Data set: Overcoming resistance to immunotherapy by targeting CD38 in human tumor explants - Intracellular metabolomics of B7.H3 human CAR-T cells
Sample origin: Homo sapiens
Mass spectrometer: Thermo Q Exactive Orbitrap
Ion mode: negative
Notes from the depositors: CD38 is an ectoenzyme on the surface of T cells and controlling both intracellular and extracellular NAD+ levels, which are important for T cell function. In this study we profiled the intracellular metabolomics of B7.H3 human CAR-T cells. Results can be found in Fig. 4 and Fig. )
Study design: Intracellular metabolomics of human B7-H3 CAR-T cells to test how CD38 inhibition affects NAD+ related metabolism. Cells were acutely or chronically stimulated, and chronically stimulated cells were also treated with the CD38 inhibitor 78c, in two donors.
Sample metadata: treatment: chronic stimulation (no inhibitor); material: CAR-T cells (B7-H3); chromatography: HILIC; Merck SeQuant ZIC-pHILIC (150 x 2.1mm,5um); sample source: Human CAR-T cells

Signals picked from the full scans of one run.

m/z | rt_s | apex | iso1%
460.077 | 447 | 2.3e5 | -
359.035 | 447 | 1.9e5 | -
159.066 | 447 | 1.5e5 | -
111.056 | 448 | 2.0e5 | -
157.050 | 448 | 1.4e5 | -
228.051 | 449 | 9.0e5 | -
201.004 | 449 | 5.1e5 | -
181.061 | 449 | 4.5e5 | -
225.051 | 449 | 4.0e5 | -
569.107 | 449 | 2.7e5 | -
519.116 | 449 | 2.3e5 | -
173.957 | 449 | 2.3e5 | -
243.014 | 449 | 2.2e5 | -
191.046 | 449 | 1.9e5 | -
125.900 | 449 | 1.9e5 | -
189.030 | 449 | 1.7e5 | -
298.913 | 449 | 1.7e5 | -
437.013 | 449 | 1.4e5 | -
182.045 | 450 | 2.4e5 | -
197.957 | 450 | 1.8e5 | -
209.056 | 450 | 1.5e5 | -
174.954 | 450 | 1.5e5 | -
525.116 | 451 | 7.4e5 | 22
575.106 | 451 | 4.2e5 | 31
155.035 | 451 | 1.5e5 | -
461.074 | 452 | 8.8e5 | 20
182.093 | 452 | 8.7e5 | -
150.067 | 452 | 7.8e5 | -
141.019 | 452 | 7.3e5 | -
152.083 | 452 | 4.3e5 | -
265.056 | 452 | 4.2e5 | -
163.113 | 452 | 3.6e5 | -
172.033 | 452 | 3.5e5 | -
469.083 | 452 | 3.2e5 | -
258.061 | 452 | 3.2e5 | -
218.038 | 452 | 2.1e5 | -
193.061 | 452 | 1.9e5 | -
524.119 | 452 | 1.8e5 | -
200.056 | 452 | 1.8e5 | -
287.057 | 454 | 6.0e5 | -
260.054 | 454 | 5.0e5 | -
530.119 | 454 | 3.0e5 | -
183.029 | 454 | 3.0e5 | -
254.078 | 454 | 2.6e5 | -
163.051 | 454 | 2.2e5 | -
134.072 | 455 | 1.9e5 | -
139.003 | 455 | 1.7e5 | -
230.030 | 455 | 1.5e5 | -
531.115 | 456 | 1.1e6 | 28
183.041 | 456 | 8.2e5 | -
169.014 | 456 | 6.9e5 | -
364.039 | 456 | 4.3e5 | -
442.016 | 456 | 3.5e5 | -
159.029 | 456 | 2.9e5 | -
185.009 | 456 | 2.4e5 | -
181.014 | 456 | 2.3e5 | -
225.040 | 456 | 2.2e5 | -
487.093 | 456 | 2.2e5 | -
122.967 | 456 | 1.9e5 | -
373.077 | 456 | 1.8e5 | -
105.936 | 456 | 1.6e5 | -
301.067 | 457 | 9.0e5 | -
189.090 | 457 | 7.4e5 | -
212.075 | 457 | 6.1e5 | -
185.056 | 457 | 5.5e5 | -
153.019 | 457 | 5.1e5 | -
113.024 | 457 | 5.0e5 | -
369.074 | 457 | 4.8e5 | 22
453.088 | 457 | 4.7e5 | -
121.040 | 457 | 3.1e5 | -
291.072 | 457 | 2.9e5 | -
520.989 | 457 | 2.1e5 | -
125.899 | 457 | 1.6e5 | -
368.078 | 457 | 1.6e5 | -
226.996 | 457 | 1.5e5 | -
433.079 | 457 | 1.5e5 | -
252.068 | 457 | 1.4e5 | -
139.051 | 459 | 4.5e5 | -
125.024 | 459 | 3.1e5 | -
476.104 | 461 | 3.8e5 | 30
297.046 | 461 | 2.3e5 | -
388.000 | 461 | 2.2e5 | -
276.072 | 461 | 1.9e5 | -
203.036 | 461 | 1.6e5 | -
339.083 | 461 | 1.5e5 | -
149.035 | 461 | 1.5e5 | -
302.070 | 461 | 1.4e5 | -
406.062 | 462 | 1.0e6 | 19
304.980 | 462 | 9.1e5 | 12
305.032 | 462 | 8.8e5 | 12
302.051 | 462 | 7.1e5 | -
154.947 | 462 | 6.9e5 | -
170.046 | 462 | 6.9e5 | -
143.072 | 462 | 5.2e5 | -
328.048 | 462 | 5.2e5 | -
429.078 | 462 | 4.9e5 | 33
207.996 | 462 | 4.7e5 | -
232.050 | 462 | 4.4e5 | -
419.063 | 462 | 3.1e5 | -
249.042 | 462 | 2.7e5 | -
